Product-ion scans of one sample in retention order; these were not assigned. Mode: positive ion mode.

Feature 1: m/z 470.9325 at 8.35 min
m/e	abundance (%)
211.111	27
244.071	49
312.041	23
410.090	50
428.100	79
429.101	53
435.195	100
435.693	46

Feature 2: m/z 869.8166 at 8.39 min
m/e	abundance (%)
258.124	13
396.166	10
594.254	28
612.264	19
731.338	46
732.341	22
833.360	13
851.372	100
852.374	51
853.375	10

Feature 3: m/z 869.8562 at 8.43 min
m/e	abundance (%)
258.123	22
594.255	28
612.265	33
665.290	16
683.301	15
731.338	63
732.342	33
851.371	100
852.375	54
853.381	19

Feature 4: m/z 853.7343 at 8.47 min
m/e	abundance (%)
258.125	13
560.249	17
578.259	35
579.262	15
596.270	23
817.368	17
818.363	12
835.377	100
836.379	56
837.383	20

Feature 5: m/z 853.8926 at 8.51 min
m/e	abundance (%)
258.124	13
433.218	12
560.250	12
578.257	26
596.270	13
649.297	10
817.364	19
835.378	100
836.379	52
837.383	19

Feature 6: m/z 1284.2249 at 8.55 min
m/e	abundance (%)
257.103	21
271.117	55
275.112	21
307.139	47
321.154	100
322.157	21
337.149	88
349.221	44
439.180	44
467.210	22

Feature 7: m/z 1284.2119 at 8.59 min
m/e	abundance (%)
253.107	22
257.101	18
271.117	53
307.139	38
321.154	100
337.149	82
349.221	46
439.179	38
853.388	44
854.392	30

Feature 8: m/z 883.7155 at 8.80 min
m/e	abundance (%)
258.123	19
608.271	22
626.280	16
679.308	14
745.352	50
746.356	27
847.375	18
865.385	100
866.389	47
867.392	16

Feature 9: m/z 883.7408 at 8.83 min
m/e	abundance (%)
210.088	17
590.259	16
608.271	22
626.281	19
697.315	16
745.354	54
746.359	18
865.386	100
866.387	59
867.394	15

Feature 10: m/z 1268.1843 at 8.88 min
m/e	abundance (%)
171.138	11
253.107	13
271.118	38
289.128	12
307.138	25
321.155	100
322.158	15
349.222	37
439.180	25
467.211	11

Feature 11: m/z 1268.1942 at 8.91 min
m/e	abundance (%)
171.138	11
189.149	11
253.107	13
271.118	39
289.128	13
307.139	27
321.155	100
322.157	17
349.222	33
439.180	23

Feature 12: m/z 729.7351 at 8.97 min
m/e	abundance (%)
187.108	16
300.193	5
331.165	84
332.167	19
402.237	14
430.233	100
431.236	29
432.239	9
543.316	11
626.587	4

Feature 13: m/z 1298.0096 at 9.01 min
m/e	abundance (%)
171.138	8
189.149	13
271.117	15
293.119	17
321.154	100
322.158	23
337.149	59
349.222	26
497.224	16
1221.995	9

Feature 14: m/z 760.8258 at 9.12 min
m/e	abundance (%)
219.210	40
237.222	100
311.258	63
563.367	73
577.386	48
627.432	35
645.448	55
663.458	48
717.488	33
742.521	67

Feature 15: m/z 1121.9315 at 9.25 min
m/e	abundance (%)
161.117	8
253.108	8
271.117	20
289.128	9
303.143	7
321.153	100
321.190	33
322.158	20
413.177	7
481.227	6

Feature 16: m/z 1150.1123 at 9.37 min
m/e	abundance (%)
171.138	23
189.149	15
271.118	20
281.174	7
303.143	6
321.155	100
322.158	15
349.222	33
350.224	6
481.226	5

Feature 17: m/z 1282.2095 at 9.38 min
m/e	abundance (%)
171.138	12
189.148	8
271.117	14
275.112	7
321.155	100
322.157	15
349.222	29
350.225	6
453.196	6
481.227	8

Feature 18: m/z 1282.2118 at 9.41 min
m/e	abundance (%)
171.138	11
189.149	10
271.117	16
275.112	9
293.122	9
321.154	100
322.157	17
349.222	37
453.195	11
481.228	8

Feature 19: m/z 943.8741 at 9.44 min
m/e	abundance (%)
217.196	9
247.207	8
315.268	11
383.329	9
423.361	76
424.365	24
441.372	100
442.376	30
599.394	21
600.398	14

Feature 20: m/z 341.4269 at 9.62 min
m/e	abundance (%)
158.061	11
182.096	7
200.070	32
217.098	9
240.102	7
268.206	20
282.185	10
306.185	8
324.195	100
325.199	24

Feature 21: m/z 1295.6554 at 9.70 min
m/e	abundance (%)
171.137	13
253.106	13
257.099	13
271.117	39
289.128	13
307.138	23
321.154	100
322.156	16
349.221	43
509.293	10

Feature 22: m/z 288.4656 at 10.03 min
m/e	abundance (%)
244.262	40
270.277	100

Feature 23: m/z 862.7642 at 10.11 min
m/e	abundance (%)
293.098	43
311.107	16
319.093	99
320.096	19
376.114	100
377.116	24
481.157	15
650.191	20
668.204	62
669.204	14

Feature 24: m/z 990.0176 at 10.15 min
m/e	abundance (%)
161.081	7
171.139	46
189.149	26
271.117	31
281.174	10
289.126	8
303.142	7
321.154	100
322.158	12
349.221	25

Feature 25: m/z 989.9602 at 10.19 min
m/e	abundance (%)
171.138	38
189.148	23
271.117	34
281.174	11
289.128	11
303.142	12
321.154	100
322.157	21
349.221	33
829.442	9

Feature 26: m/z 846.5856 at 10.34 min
m/e	abundance (%)
277.104	22
319.093	100
320.096	23
376.114	76
377.117	14
378.112	10
447.154	10
465.161	14
652.209	54
653.214	20

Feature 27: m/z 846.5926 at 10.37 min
m/e	abundance (%)
277.104	13
319.093	100
320.096	24
321.089	17
376.114	67
377.118	21
378.113	8
465.161	16
652.209	48
653.210	18

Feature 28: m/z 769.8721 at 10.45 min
m/e	abundance (%)
219.211	62
225.184	22
229.179	22
237.221	100
255.232	56
293.247	41
311.258	73
329.268	46
465.392	23
547.469	26

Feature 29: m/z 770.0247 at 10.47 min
m/e	abundance (%)
219.210	47
237.222	100
238.224	25
255.232	67
293.248	25
311.258	66
312.262	21
329.268	42
465.391	21
565.481	25

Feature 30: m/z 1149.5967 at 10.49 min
m/e	abundance (%)
171.138	21
189.149	14
271.117	16
281.175	6
303.143	7
321.154	100
322.157	17
349.222	33
350.225	8
481.227	5

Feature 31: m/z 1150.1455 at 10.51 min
m/e	abundance (%)
171.138	20
189.149	14
271.117	23
281.174	6
303.143	5
321.154	100
322.158	13
349.222	36
350.225	5
481.227	6

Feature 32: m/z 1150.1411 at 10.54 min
m/e	abundance (%)
171.138	27
189.148	15
253.107	6
271.117	18
289.127	6
321.154	100
322.157	21
349.221	39
350.226	12
481.226	6

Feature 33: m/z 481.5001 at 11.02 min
m/e	abundance (%)
291.099	1
319.093	100
320.096	18
321.089	10
322.094	1
348.118	2
376.115	3
377.117	1

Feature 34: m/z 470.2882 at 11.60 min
m/e	abundance (%)
321.089	7
322.093	7
323.089	2
341.208	11
342.215	3
364.207	2
448.305	10
449.307	3
465.161	7
470.286	100

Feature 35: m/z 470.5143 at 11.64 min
m/e	abundance (%)
284.160	25
341.208	55
448.306	100
449.309	20
468.269	28

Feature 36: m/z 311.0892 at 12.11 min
m/e	abundance (%)
208.984	14
209.992	15
210.999	7
222.999	15
237.014	6
251.030	9
293.078	100
294.080	15
295.072	6
311.088	7

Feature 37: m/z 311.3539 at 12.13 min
m/e	abundance (%)
208.983	9
209.991	12
210.999	7
222.999	16
237.015	7
251.030	9
265.083	7
293.078	100
294.080	16
295.073	6

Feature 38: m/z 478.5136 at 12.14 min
m/e	abundance (%)
293.077	18
306.280	5
311.088	4
337.274	100
338.276	33

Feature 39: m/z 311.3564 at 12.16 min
m/e	abundance (%)
208.984	11
209.992	12
210.999	5
223.000	14
237.015	8
251.031	7
265.083	4
293.078	100
294.080	17
295.074	8

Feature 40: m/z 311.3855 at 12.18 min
m/e	abundance (%)
208.983	7
209.992	12
210.999	5
223.000	15
237.014	7
251.031	7
265.083	6
293.077	100
294.081	13
295.072	7

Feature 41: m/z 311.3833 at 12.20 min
m/e	abundance (%)
208.984	10
209.991	12
210.999	6
222.999	15
237.013	6
251.031	7
265.083	6
293.077	100
294.079	7
295.073	7

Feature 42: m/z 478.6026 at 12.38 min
m/e	abundance (%)
306.280	9
319.093	100
320.095	21
321.090	7
337.274	41
338.276	8
348.118	8
376.116	4

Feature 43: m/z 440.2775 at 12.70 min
m/e	abundance (%)
311.197	13
312.201	5
418.295	6
440.276	100

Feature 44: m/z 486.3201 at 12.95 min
m/e	abundance (%)
357.239	10
358.242	3
368.352	3
486.318	100

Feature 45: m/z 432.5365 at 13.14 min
m/e	abundance (%)
147.118	9
156.104	11
173.133	6
175.148	34
189.164	7
229.196	7
247.170	4
285.220	4
303.232	100
304.235	16

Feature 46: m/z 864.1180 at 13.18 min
m/e	abundance (%)
156.103	5
175.148	2
263.201	2
277.216	1
285.221	1
303.233	100
304.236	18
305.238	2
432.311	24
433.314	7

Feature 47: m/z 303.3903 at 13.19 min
m/e	abundance (%)
159.117	24
173.133	50
175.149	100
277.212	28

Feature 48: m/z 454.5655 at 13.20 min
m/e	abundance (%)
284.163	12
297.181	8
303.231	9
325.213	100
326.216	27
341.179	9
348.209	10

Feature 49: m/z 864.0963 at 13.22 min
m/e	abundance (%)
156.103	5
175.149	2
195.138	2
263.200	2
277.216	2
303.233	100
304.235	19
305.238	2
432.311	25
433.314	6

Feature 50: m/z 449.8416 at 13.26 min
m/e	abundance (%)
147.118	5
156.101	6
175.148	17
177.128	8
303.232	100
304.236	16
341.181	10

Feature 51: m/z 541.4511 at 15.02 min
m/e	abundance (%)
411.177	6
541.449	100

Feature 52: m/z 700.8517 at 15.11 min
m/e	abundance (%)
279.269	5
306.281	15
395.256	5
559.507	100
560.510	46
561.514	11
572.504	6
636.520	6
637.550	6

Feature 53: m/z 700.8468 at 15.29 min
m/e	abundance (%)
261.255	10
279.268	7
306.279	13
559.507	100
560.510	56
561.515	12
562.514	6
572.504	12
573.506	8
605.419	7

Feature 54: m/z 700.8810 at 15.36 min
m/e	abundance (%)
263.237	7
279.268	5
306.278	8
559.506	100
560.510	41
561.515	14
572.500	9

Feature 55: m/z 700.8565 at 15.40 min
m/e	abundance (%)
263.238	7
279.268	5
306.279	11
420.287	5
559.508	100
560.512	47
561.515	12
562.528	5
572.501	5
573.504	6

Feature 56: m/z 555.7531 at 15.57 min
m/e	abundance (%)
351.279	100
352.282	25

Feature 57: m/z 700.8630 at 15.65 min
m/e	abundance (%)
261.257	4
263.235	6
306.283	4
395.255	6
555.496	5
559.507	100
560.510	39
561.513	11

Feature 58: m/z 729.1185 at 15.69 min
m/e	abundance (%)
285.257	18
304.299	22
552.512	19
568.507	22
570.521	56
571.526	23
586.518	56
587.521	29
588.532	100
589.535	34

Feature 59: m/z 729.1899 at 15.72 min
m/e	abundance (%)
304.300	21
362.304	28
559.507	21
568.508	21
570.521	49
571.524	20
586.517	55
587.519	28
588.533	100
589.536	41

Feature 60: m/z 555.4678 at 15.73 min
m/e	abundance (%)
351.279	72
352.281	29
555.466	100

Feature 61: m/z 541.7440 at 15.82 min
m/e	abundance (%)
185.105	7
200.130	13
205.195	8
337.263	100
338.266	24

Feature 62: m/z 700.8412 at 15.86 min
m/e	abundance (%)
279.271	6
306.278	12
438.296	7
554.493	4
559.507	100
560.510	53
561.515	12
573.506	6
574.520	6

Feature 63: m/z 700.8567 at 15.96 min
m/e	abundance (%)
261.258	5
279.267	5
306.279	7
307.281	5
556.507	6
557.512	5
559.507	100
560.509	30
561.513	13
574.518	8

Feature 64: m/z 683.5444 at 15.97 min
m/e	abundance (%)
353.265	100
354.269	30
383.251	6
509.491	7
547.508	32
548.511	9
559.504	8
560.513	6

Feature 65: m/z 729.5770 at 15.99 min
m/e	abundance (%)
304.299	34
362.304	26
552.511	21
553.515	12
570.522	52
571.527	22
586.518	18
587.521	13
588.533	100
589.536	48

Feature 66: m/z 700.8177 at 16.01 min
m/e	abundance (%)
279.269	8
304.299	7
306.277	11
307.285	5
348.289	5
547.508	10
559.507	100
560.510	38
561.508	14
574.518	11

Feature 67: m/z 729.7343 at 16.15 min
m/e	abundance (%)
304.299	31
305.302	9
362.305	25
552.512	24
553.516	11
570.522	56
571.526	20
586.518	13
588.533	100
589.537	39

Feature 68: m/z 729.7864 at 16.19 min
m/e	abundance (%)
304.299	30
362.305	23
552.512	23
553.516	9
570.523	42
571.526	18
586.518	11
588.533	100
589.535	44
590.542	9

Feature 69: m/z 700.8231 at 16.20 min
m/e	abundance (%)
279.268	6
306.279	6
554.485	6
559.507	100
560.509	40
561.516	7
570.526	7
574.516	10
588.534	16
589.533	7

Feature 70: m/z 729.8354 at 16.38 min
m/e	abundance (%)
304.300	35
305.303	10
362.304	23
552.511	21
553.516	10
570.523	57
571.526	17
586.519	12
588.534	100
589.536	49

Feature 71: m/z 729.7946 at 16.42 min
m/e	abundance (%)
292.263	8
304.299	30
362.305	21
552.511	18
570.523	44
571.526	23
586.519	9
588.533	100
589.536	34
590.540	9

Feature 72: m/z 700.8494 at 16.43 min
m/e	abundance (%)
261.255	9
279.269	8
306.281	7
348.290	9
438.300	9
556.504	7
559.507	100
560.510	45
561.516	14
574.518	15

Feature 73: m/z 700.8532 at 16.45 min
m/e	abundance (%)
263.235	6
306.280	10
554.493	6
559.506	100
560.510	50
561.516	8
572.505	7
636.531	7
660.536	6
688.528	13

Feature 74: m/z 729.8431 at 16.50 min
m/e	abundance (%)
304.299	25
362.305	19
552.511	19
553.514	8
570.522	48
571.527	18
586.517	13
588.534	100
589.537	39
590.540	9

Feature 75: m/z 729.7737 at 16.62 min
m/e	abundance (%)
266.247	8
304.299	31
362.305	25
552.512	22
570.523	48
571.526	19
586.518	10
588.534	100
589.537	48
590.542	12

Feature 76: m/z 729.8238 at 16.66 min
m/e	abundance (%)
304.299	31
362.305	22
552.512	22
553.516	9
570.523	49
571.526	16
586.519	14
588.534	100
589.537	42
590.540	11

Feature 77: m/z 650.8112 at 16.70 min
m/e	abundance (%)
268.263	12
313.167	4
383.254	3
509.492	100
510.494	32
511.498	7

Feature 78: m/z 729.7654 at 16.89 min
m/e	abundance (%)
287.273	11
292.263	10
304.299	26
362.305	18
552.511	24
570.523	49
571.526	26
586.518	13
588.534	100
589.537	40

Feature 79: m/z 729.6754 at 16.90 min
m/e	abundance (%)
304.299	28
344.295	9
362.304	23
552.511	17
570.523	42
571.526	18
586.519	11
588.533	100
589.537	35
590.540	11

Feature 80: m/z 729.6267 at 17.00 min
m/e	abundance (%)
304.300	28
344.294	9
362.305	23
552.511	20
570.523	50
571.525	23
586.517	11
588.534	100
589.536	35
590.542	14

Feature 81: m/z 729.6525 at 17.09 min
m/e	abundance (%)
304.299	30
305.303	10
362.304	21
552.512	23
570.524	41
571.527	23
586.519	12
588.533	100
589.537	32
590.540	9

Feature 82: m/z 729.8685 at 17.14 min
m/e	abundance (%)
304.300	31
362.304	23
552.513	17
553.515	12
570.522	53
571.527	23
586.518	15
588.534	100
589.536	40
590.541	11

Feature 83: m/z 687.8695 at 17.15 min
m/e	abundance (%)
279.264	5
305.284	6
306.279	9
395.255	11
396.258	9
547.507	100
548.510	33
549.513	8
570.523	7
588.531	12

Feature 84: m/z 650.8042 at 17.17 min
m/e	abundance (%)
211.243	2
225.222	2
226.226	2
268.263	6
285.277	2
383.258	3
509.492	100
510.495	40
511.499	11
512.497	2

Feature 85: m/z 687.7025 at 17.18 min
m/e	abundance (%)
173.024	5
279.266	8
306.280	9
395.256	13
509.491	13
510.497	7
547.506	100
548.512	53
549.514	10
643.508	7

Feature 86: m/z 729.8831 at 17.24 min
m/e	abundance (%)
304.299	29
362.304	21
552.514	13
553.517	11
570.523	49
571.525	26
586.517	11
588.533	100
589.535	43
590.543	15

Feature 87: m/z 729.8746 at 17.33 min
m/e	abundance (%)
304.300	31
362.305	21
552.512	23
553.514	14
570.523	53
571.525	20
586.517	14
588.534	100
589.537	44
590.539	9

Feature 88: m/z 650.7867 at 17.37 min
m/e	abundance (%)
211.242	2
267.268	2
268.262	12
383.255	4
426.298	3
509.492	100
510.495	36
511.498	9
512.504	2
605.484	2

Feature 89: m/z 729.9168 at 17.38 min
m/e	abundance (%)
266.247	9
304.299	29
305.303	11
362.304	24
552.512	19
570.522	44
571.527	19
588.534	100
589.536	34
590.544	11

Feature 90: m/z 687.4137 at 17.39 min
m/e	abundance (%)
173.023	7
249.259	7
279.268	6
305.284	13
395.254	23
547.506	100
548.510	30
588.532	7
643.504	13
644.508	6

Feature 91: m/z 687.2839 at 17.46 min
m/e	abundance (%)
173.020	10
279.267	10
305.283	13
306.280	15
307.298	8
395.255	31
547.506	100
548.508	46
549.514	14
643.505	19

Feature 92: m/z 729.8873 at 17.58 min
m/e	abundance (%)
304.299	31
344.294	8
362.305	20
552.512	21
553.516	10
570.521	45
571.525	22
588.533	100
589.536	39
590.541	12

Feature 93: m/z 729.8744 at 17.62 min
m/e	abundance (%)
287.272	10
304.299	34
362.305	30
552.511	21
553.516	9
570.523	58
571.526	23
588.533	100
589.537	50
590.541	14

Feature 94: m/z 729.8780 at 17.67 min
m/e	abundance (%)
287.273	10
304.300	39
362.305	21
552.513	23
553.514	9
570.523	46
571.526	22
588.533	100
589.537	39
590.543	14

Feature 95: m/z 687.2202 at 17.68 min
m/e	abundance (%)
249.257	11
261.258	10
305.284	14
306.281	11
395.255	42
547.506	100
548.510	34
588.533	16
643.504	14
644.507	11

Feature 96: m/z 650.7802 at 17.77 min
m/e	abundance (%)
225.219	2
268.263	12
269.266	2
283.265	2
285.278	3
383.254	5
426.298	2
509.492	100
510.494	45
511.499	11

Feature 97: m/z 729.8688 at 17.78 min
m/e	abundance (%)
287.272	9
304.299	28
362.305	21
552.510	21
553.515	14
570.522	54
571.526	27
588.533	100
589.536	41
590.542	12

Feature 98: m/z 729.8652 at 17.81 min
m/e	abundance (%)
304.300	28
344.294	9
362.303	22
552.513	16
553.516	9
570.523	41
571.525	17
588.533	100
589.536	37
590.540	11

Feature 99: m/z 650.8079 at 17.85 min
m/e	abundance (%)
211.242	3
225.223	2
268.263	10
283.265	3
383.256	3
509.295	3
509.491	100
510.495	42
511.497	10
637.533	3

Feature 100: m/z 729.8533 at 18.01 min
m/e	abundance (%)
304.299	36
305.303	9
344.295	10
362.305	31
552.510	18
570.523	46
571.528	25
588.533	100
589.536	56
590.544	13

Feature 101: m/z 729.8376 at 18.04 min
m/e	abundance (%)
287.273	12
304.299	30
362.304	27
363.309	12
552.512	21
570.522	54
571.526	19
588.534	100
589.537	39
590.542	9

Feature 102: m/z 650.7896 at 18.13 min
m/e	abundance (%)
211.241	3
249.256	3
268.264	9
269.266	3
311.299	3
383.253	4
426.300	3
509.492	100
510.494	43
511.496	11

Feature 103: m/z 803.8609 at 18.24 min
m/e	abundance (%)
301.139	12
413.265	100
414.268	24
415.273	6
547.468	4

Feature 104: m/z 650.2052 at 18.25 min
m/e	abundance (%)
268.264	12
269.283	4
279.270	6
383.256	6
509.491	100
510.495	39
511.496	6
605.488	10
606.490	5
648.531	6

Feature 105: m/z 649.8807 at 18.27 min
m/e	abundance (%)
268.263	10
269.283	8
279.270	5
383.255	6
509.491	100
510.495	27
511.501	6
605.490	13
606.490	7
622.514	8

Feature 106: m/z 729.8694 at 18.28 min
m/e	abundance (%)
304.300	35
305.303	15
362.305	24
509.491	11
552.512	21
570.522	51
571.523	23
588.533	100
589.535	42
590.544	18

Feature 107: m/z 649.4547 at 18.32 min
m/e	abundance (%)
268.264	6
269.283	12
279.268	11
285.278	4
395.254	6
509.492	100
510.495	31
511.494	5
605.487	29
606.492	10

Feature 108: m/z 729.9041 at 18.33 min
m/e	abundance (%)
304.300	27
305.302	16
362.305	18
552.512	30
553.516	15
570.523	41
571.528	13
588.533	100
589.536	32
590.543	18

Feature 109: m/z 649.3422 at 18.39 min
m/e	abundance (%)
268.262	6
269.283	16
285.275	6
383.255	10
395.254	5
509.491	100
510.495	20
605.489	21
606.491	11
622.515	10

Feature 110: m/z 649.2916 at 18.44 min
m/e	abundance (%)
268.264	13
269.284	24
270.288	9
279.268	9
285.278	11
383.254	7
507.508	7
509.492	100
510.496	40
605.488	33

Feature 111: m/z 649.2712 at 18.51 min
m/e	abundance (%)
269.284	18
279.267	12
285.279	8
383.255	9
395.253	7
509.491	100
510.493	36
511.500	7
605.488	22
606.492	11

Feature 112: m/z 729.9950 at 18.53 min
m/e	abundance (%)
304.299	51
362.304	17
552.511	17
570.522	51
571.527	26
572.536	19
588.533	100
589.523	44
590.547	52
591.550	20

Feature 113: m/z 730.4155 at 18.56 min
m/e	abundance (%)
304.300	42
362.303	24
552.512	24
570.522	54
571.525	24
572.540	35
588.533	100
589.524	53
590.547	62
591.547	22

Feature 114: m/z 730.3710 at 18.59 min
m/e	abundance (%)
287.272	19
304.299	72
362.305	37
570.524	44
572.539	38
573.542	20
588.533	100
589.522	65
590.549	89
591.553	32

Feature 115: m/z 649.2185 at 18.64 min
m/e	abundance (%)
268.262	10
269.284	26
279.269	14
383.249	13
509.491	100
510.494	44
605.486	26
606.492	17
622.512	10
637.530	10

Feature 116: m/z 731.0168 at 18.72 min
m/e	abundance (%)
304.299	51
362.304	18
364.320	35
552.513	19
570.524	38
572.537	43
588.533	54
589.526	34
590.548	100
591.549	48

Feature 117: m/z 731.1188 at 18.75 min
m/e	abundance (%)
304.299	44
362.304	15
364.319	19
570.521	28
572.538	48
573.544	19
588.533	59
589.526	39
590.547	100
591.551	41

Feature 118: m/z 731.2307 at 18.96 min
m/e	abundance (%)
304.300	50
305.302	14
364.319	27
570.523	18
572.538	44
573.541	23
588.534	38
589.528	17
590.548	100
591.552	41

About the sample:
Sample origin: Sorangium cellulosum
Instrument: maXis 4G
Extract: culture extract
Method: auto-MS2
Medium: M medium
Strain: So ce38
Dataset: Sorangium cellulosum So ce38 and So ceGT47, various media, auto-MS2 and SPL-MS2
MassIVE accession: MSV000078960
